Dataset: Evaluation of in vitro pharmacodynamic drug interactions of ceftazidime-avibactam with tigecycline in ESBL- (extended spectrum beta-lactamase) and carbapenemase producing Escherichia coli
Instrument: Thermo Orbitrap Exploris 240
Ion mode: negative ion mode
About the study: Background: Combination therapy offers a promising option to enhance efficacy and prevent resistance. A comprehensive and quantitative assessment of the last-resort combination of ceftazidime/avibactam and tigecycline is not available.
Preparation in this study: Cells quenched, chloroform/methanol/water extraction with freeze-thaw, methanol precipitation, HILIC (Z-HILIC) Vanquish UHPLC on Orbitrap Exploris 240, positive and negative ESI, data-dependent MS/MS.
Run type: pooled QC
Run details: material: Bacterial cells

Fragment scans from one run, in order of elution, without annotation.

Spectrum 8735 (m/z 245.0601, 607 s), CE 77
(61.9885 m/z, 477)
(98.0628 m/z, 110)
(143.0558 m/z, 102)
(160.0825 m/z, 999)

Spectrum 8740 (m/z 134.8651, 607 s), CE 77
(45.0737 m/z, 48)
(56.0169 m/z, 50)
(119.1330 m/z, 49)
(134.8656 m/z, 999)

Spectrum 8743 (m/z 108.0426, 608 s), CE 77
(77.0286 m/z, 999)
(108.0426 m/z, 559)

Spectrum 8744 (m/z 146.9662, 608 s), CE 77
(45.9935 m/z, 45)
(61.9885 m/z, 999)

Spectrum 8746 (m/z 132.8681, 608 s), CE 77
(47.9393 m/z, 47)
(50.4761 m/z, 40)
(111.1239 m/z, 40)
(112.3086 m/z, 43)
(132.8681 m/z, 999)

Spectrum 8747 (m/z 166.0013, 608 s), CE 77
(61.5664 m/z, 114)
(74.0206 m/z, 125)
(77.0289 m/z, 198)
(95.6776 m/z, 116)
(108.0426 m/z, 999)
(110.4004 m/z, 101)

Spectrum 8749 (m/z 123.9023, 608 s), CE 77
(46.2368 m/z, 75)
(56.4561 m/z, 86)
(61.9882 m/z, 94)
(69.4154 m/z, 79)
(86.9391 m/z, 86)
(87.6131 m/z, 108)
(88.1337 m/z, 88)
(123.9023 m/z, 999)

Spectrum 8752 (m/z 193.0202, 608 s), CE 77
(45.9935 m/z, 25)
(61.9885 m/z, 999)
(77.0283 m/z, 30)
(108.0426 m/z, 129)

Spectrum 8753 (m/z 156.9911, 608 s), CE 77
(47.9757 m/z, 49)
(51.9755 m/z, 48)
(59.0139 m/z, 999)

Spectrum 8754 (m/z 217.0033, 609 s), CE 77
(59.0139 m/z, 999)
(79.0499 m/z, 39)
(126.8547 m/z, 36)
(174.9926 m/z, 329)
(217.0042 m/z, 104)

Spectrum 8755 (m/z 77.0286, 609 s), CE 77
(45.2490 m/z, 39)
(69.0599 m/z, 37)
(73.3834 m/z, 37)
(77.0287 m/z, 999)

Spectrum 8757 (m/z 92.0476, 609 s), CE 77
(44.5547 m/z, 125)
(49.5612 m/z, 134)
(65.0148 m/z, 214)
(88.8299 m/z, 122)
(92.0476 m/z, 999)

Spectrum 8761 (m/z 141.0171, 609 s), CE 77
(59.0139 m/z, 999)

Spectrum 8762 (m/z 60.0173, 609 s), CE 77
(60.0173 m/z, 999)

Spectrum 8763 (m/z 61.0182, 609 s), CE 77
(61.0182 m/z, 999)

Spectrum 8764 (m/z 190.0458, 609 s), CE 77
(44.4953 m/z, 26)
(65.2685 m/z, 33)
(77.0286 m/z, 398)
(84.2919 m/z, 30)
(86.8441 m/z, 27)
(108.0426 m/z, 999)
(131.4523 m/z, 37)
(151.5812 m/z, 28)
(160.5264 m/z, 27)
(164.5563 m/z, 32)

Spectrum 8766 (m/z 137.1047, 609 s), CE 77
(68.5142 m/z, 79)
(91.0203 m/z, 72)
(103.3299 m/z, 81)
(137.1047 m/z, 999)

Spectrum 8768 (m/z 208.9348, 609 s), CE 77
(51.5156 m/z, 693)
(61.9886 m/z, 999)
(63.7912 m/z, 575)
(85.3104 m/z, 552)
(88.6035 m/z, 546)

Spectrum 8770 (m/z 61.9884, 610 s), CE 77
(45.9936 m/z, 66)
(61.9885 m/z, 999)

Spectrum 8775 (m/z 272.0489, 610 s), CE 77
(89.8058 m/z, 441)
(108.0426 m/z, 999)
(116.7853 m/z, 491)
(135.6056 m/z, 495)
(159.5280 m/z, 458)

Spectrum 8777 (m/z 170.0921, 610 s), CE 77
(58.9090 m/z, 656)
(102.7422 m/z, 611)
(170.0925 m/z, 999)

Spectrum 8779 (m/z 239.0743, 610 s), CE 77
(77.0286 m/z, 184)
(108.0426 m/z, 999)
(154.0630 m/z, 47)
(239.0732 m/z, 40)

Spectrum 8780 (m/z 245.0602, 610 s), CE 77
(61.9886 m/z, 458)
(98.0626 m/z, 98)
(99.0997 m/z, 61)
(117.1076 m/z, 73)
(121.0095 m/z, 61)
(143.0565 m/z, 90)
(160.0826 m/z, 999)
(223.9039 m/z, 70)

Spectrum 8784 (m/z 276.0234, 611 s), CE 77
(59.0275 m/z, 330)
(88.9649 m/z, 377)
(168.9935 m/z, 999)
(171.0088 m/z, 806)
(185.0244 m/z, 534)
(229.0145 m/z, 381)

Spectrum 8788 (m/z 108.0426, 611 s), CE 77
(77.0286 m/z, 999)
(108.0426 m/z, 545)

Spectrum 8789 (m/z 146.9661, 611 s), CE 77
(45.9935 m/z, 44)
(61.9885 m/z, 999)

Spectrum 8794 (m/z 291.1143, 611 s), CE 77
(65.9481 m/z, 109)
(116.1190 m/z, 100)
(143.0561 m/z, 123)
(160.0827 m/z, 999)
(255.0382 m/z, 95)

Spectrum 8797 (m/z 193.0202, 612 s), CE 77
(45.9936 m/z, 24)
(61.9885 m/z, 999)
(77.0287 m/z, 37)
(108.0426 m/z, 148)

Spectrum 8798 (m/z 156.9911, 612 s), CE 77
(46.1952 m/z, 44)
(57.6348 m/z, 49)
(59.0139 m/z, 999)
(71.5363 m/z, 42)
(86.1469 m/z, 47)
(100.3007 m/z, 49)

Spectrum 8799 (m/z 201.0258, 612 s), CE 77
(59.0139 m/z, 999)
(85.9973 m/z, 26)
(157.0361 m/z, 75)
(201.0265 m/z, 68)
